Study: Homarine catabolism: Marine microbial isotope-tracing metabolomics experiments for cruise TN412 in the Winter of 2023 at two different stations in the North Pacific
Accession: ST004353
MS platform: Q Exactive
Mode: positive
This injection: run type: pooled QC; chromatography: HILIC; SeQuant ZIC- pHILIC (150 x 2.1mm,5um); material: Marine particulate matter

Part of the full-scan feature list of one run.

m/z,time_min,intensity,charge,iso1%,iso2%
69.045,9.95,4.4e4,-,-,-
158.015,9.95,4.0e4,-,-,-
120.056,9.95,3.8e4,-,-,-
128.071,9.95,3.2e4,-,-,-
245.936,9.95,3.0e4,-,-,-
260.912,9.95,3.0e4,-,-,-
303.155,9.96,9.9e4,-,-,-
172.133,9.96,9.4e4,-,-,-
157.097,9.96,7.7e4,-,-,-
227.937,9.96,3.2e4,-,-,-
64.017,9.98,9.7e4,-,-,-
163.075,9.98,3.7e4,-,-,-
60.058,9.98,3.2e4,-,-,-
109.081,9.99,5.6e4,-,-,-
341.104,9.99,5.3e4,-,-,-
114.128,9.99,3.3e4,-,-,-
141.001,10.01,2.8e5,-,-,-
174.149,10.01,2.6e5,-,-,-
177.058,10.01,2.2e5,-,-,-
152.074,10.01,9.1e4,-,-,-
228.196,10.01,8.8e4,-,-,-
270.148,10.01,5.5e4,-,-,-
206.907,10.01,4.0e4,-,-,-
106.087,10.02,2.5e5,-,-,-
102.067,10.02,2.4e5,-,-,-
166.065,10.02,2.4e5,-,-,-
117.066,10.02,2.0e5,-,-,-
113.071,10.02,1.9e5,-,-,-
84.056,10.02,1.9e5,-,-,-
126.066,10.02,1.8e5,-,-,-
84.012,10.02,1.2e5,-,-,-
128.082,10.02,1.2e5,-,-,-
170.093,10.02,1.1e5,-,-,-
114.067,10.02,9.2e4,-,-,-
204.910,10.02,7.4e4,-,-,-
145.097,10.02,6.6e4,-,-,-
163.033,10.02,5.4e4,-,-,-
112.051,10.02,5.4e4,-,-,-
225.021,10.02,4.9e4,-,-,-
195.123,10.02,4.8e4,-,-,-
168.044,10.02,4.6e4,-,-,-
197.009,10.02,4.1e4,-,-,-
265.177,10.02,3.8e4,-,-,-
180.045,10.02,3.8e4,-,-,-
338.057,10.02,3.7e4,-,-,-
195.975,10.02,3.5e4,-,-,-
261.145,10.02,3.4e4,-,-,-
125.045,10.04,4.4e4,-,-,-
91.042,10.04,3.9e4,-,-,-
140.082,10.05,2.7e5,-,-,-
137.082,10.05,2.6e5,-,-,-
161.063,10.05,1.6e5,-,-,-
165.067,10.05,1.6e5,-,-,-
111.056,10.05,1.4e5,-,-,-
138.066,10.05,1.3e5,-,-,-
149.082,10.05,1.2e5,-,-,-
208.119,10.05,9.1e4,-,-,-
165.077,10.05,7.3e4,-,-,-
105.045,10.05,3.2e4,-,-,-
98.985,10.07,8.9e4,-,-,-
81.045,10.07,8.4e4,-,-,-
176.092,10.07,7.4e4,-,-,-
102.034,10.07,6.4e4,-,-,-
216.096,10.07,6.2e4,-,-,-
138.974,10.07,5.8e4,-,-,-
103.051,10.07,5.6e4,-,-,-
217.107,10.07,5.1e4,-,-,-
257.267,10.07,3.7e4,-,-,-
150.027,10.07,3.6e4,-,-,-
155.011,10.08,1.3e5,-,-,-
165.071,10.08,6.0e4,-,-,-
124.038,10.08,4.5e4,-,-,-
73.532,10.08,4.1e4,-,-,-
259.148,10.08,3.6e4,-,-,-
140.005,10.08,3.1e4,-,-,-
144.079,10.10,2.5e5,-,-,-
60.045,10.10,1.0e5,-,-,-
132.497,10.10,9.2e4,-,-,-
278.093,10.10,7.0e4,-,-,-
244.118,10.10,5.2e4,-,-,-
131.990,10.10,4.5e4,-,-,-
218.150,10.10,3.6e4,-,-,-
112.421,10.10,3.4e4,-,-,-
223.097,10.10,3.4e4,-,-,-
131.709,10.11,9.5e4,-,-,-
213.094,10.11,5.5e4,-,-,-
226.108,10.11,5.0e4,-,-,-
153.139,10.11,4.0e4,-,-,-
272.134,10.13,1.2e5,-,-,-
255.108,10.13,1.0e5,-,-,-
189.124,10.13,8.0e4,-,-,-
180.160,10.13,6.0e4,-,-,-
294.782,10.13,5.9e4,-,-,-
117.103,10.13,4.4e4,-,-,-
258.939,10.13,4.2e4,-,-,-
196.865,10.13,3.7e4,-,-,-
143.030,10.13,3.6e4,-,-,-
125.020,10.13,3.6e4,-,-,-
118.035,10.13,3.4e4,-,-,-
136.076,10.14,1.1e5,-,-,-
95.050,10.14,9.9e4,-,-,-
161.100,10.14,5.7e4,-,-,-
60.058,10.14,3.6e4,-,-,-
100.040,10.16,1.1e5,-,-,-
151.042,10.16,9.7e4,-,-,-
184.074,10.16,8.0e4,-,-,-
165.055,10.16,7.9e4,-,-,-
234.185,10.16,4.3e4,-,-,-
313.176,10.16,4.0e4,-,-,-
182.081,10.17,2.5e5,-,-,-
203.053,10.17,7.1e4,-,-,-
118.050,10.17,3.3e4,-,-,-
136.062,10.17,3.3e4,-,-,-
256.821,10.17,3.2e4,-,-,-
188.092,10.19,8.5e4,-,-,-
352.741,10.19,3.8e4,-,-,-
82.946,10.20,2.1e5,-,-,-
292.785,10.20,8.5e4,-,-,-
215.897,10.20,6.9e4,-,-,-
100.051,10.20,6.8e4,-,-,-
127.087,10.20,6.2e4,-,-,-
139.973,10.20,5.6e4,-,-,-
174.871,10.20,4.8e4,-,-,-
232.829,10.20,4.5e4,-,-,-
119.050,10.20,4.1e4,-,-,-
187.144,10.20,3.1e4,-,-,-
200.981,10.22,1.7e5,-,-,-
234.826,10.22,6.7e4,-,-,-
241.004,10.22,3.9e4,-,-,-
215.050,10.22,3.9e4,-,-,-
328.750,10.22,3.0e4,-,-,-
183.085,10.22,3.0e4,-,-,-
94.546,10.24,8.9e4,-,-,-
251.985,10.24,6.2e4,-,-,-
311.817,10.24,4.2e4,-,-,-
210.059,10.24,4.1e4,-,-,-
122.072,10.25,3.1e5,-,-,-
140.082,10.25,3.0e5,-,-,-
151.098,10.25,2.0e5,-,-,-
136.087,10.25,2.0e5,-,-,-
126.066,10.25,1.9e5,-,-,-
179.093,10.25,1.7e5,-,-,-
154.098,10.25,1.6e5,-,-,-
152.082,10.25,1.4e5,-,-,-
123.067,10.25,1.4e5,-,-,-
149.082,10.25,1.3e5,-,-,-
138.066,10.25,1.2e5,-,-,-
111.092,10.25,1.1e5,-,-,-
109.077,10.25,9.0e4,-,-,-
134.071,10.25,7.1e4,-,-,-
176.868,10.25,7.0e4,-,-,-
250.129,10.25,7.0e4,-,-,-
168.069,10.25,6.9e4,-,-,-
142.007,10.25,6.9e4,-,-,-
256.082,10.25,6.3e4,-,-,-
123.056,10.25,5.9e4,-,-,-
165.071,10.25,5.4e4,-,-,-
290.788,10.25,5.3e4,-,-,-
292.036,10.25,5.3e4,-,-,-
96.056,10.25,5.1e4,-,-,-
195.123,10.25,4.8e4,-,-,-
89.035,10.25,4.2e4,-,-,-
139.050,10.25,4.0e4,-,-,-
187.108,10.25,4.0e4,-,-,-
152.047,10.25,4.0e4,-,-,-
111.067,10.25,3.9e4,-,-,-
354.738,10.25,3.3e4,-,-,-
260.114,10.25,3.2e4,-,-,-
261.039,10.27,3.5e4,-,-,-
148.043,10.28,1.5e5,-,-,-
217.894,10.28,5.7e4,-,-,-
135.102,10.30,3.1e4,-,-,-
139.123,10.33,3.4e4,-,-,-
73.077,10.34,2.5e5,-,-,-
96.081,10.34,7.9e4,-,-,-
138.907,10.34,5.2e4,-,-,-
112.051,10.34,5.0e4,-,-,-
130.086,10.34,3.1e4,-,-,-
233.125,10.36,1.3e5,-,-,-
294.885,10.36,4.6e4,-,-,-
199.169,10.36,3.9e4,-,-,-
144.066,10.36,3.7e4,-,-,-
204.053,10.36,3.3e4,-,-,-
168.103,10.36,3.2e4,-,-,-
193.134,10.36,3.2e4,-,-,-
170.048,10.37,1.9e5,-,-,-
213.094,10.37,7.0e4,-,-,-
168.109,10.37,6.6e4,-,-,-
228.232,10.37,4.7e4,-,-,-
392.288,10.37,4.2e4,-,-,-
97.040,10.37,3.8e4,-,-,-
219.048,10.37,3.6e4,-,-,-
136.047,10.39,1.8e5,-,-,-
169.106,10.39,1.6e5,-,-,-
163.093,10.39,1.3e5,-,-,-
63.027,10.39,1.2e5,-,-,-
167.106,10.39,1.1e5,-,-,-
138.047,10.39,7.4e4,-,-,-
128.057,10.39,3.9e4,-,-,-
166.103,10.39,3.4e4,-,-,-
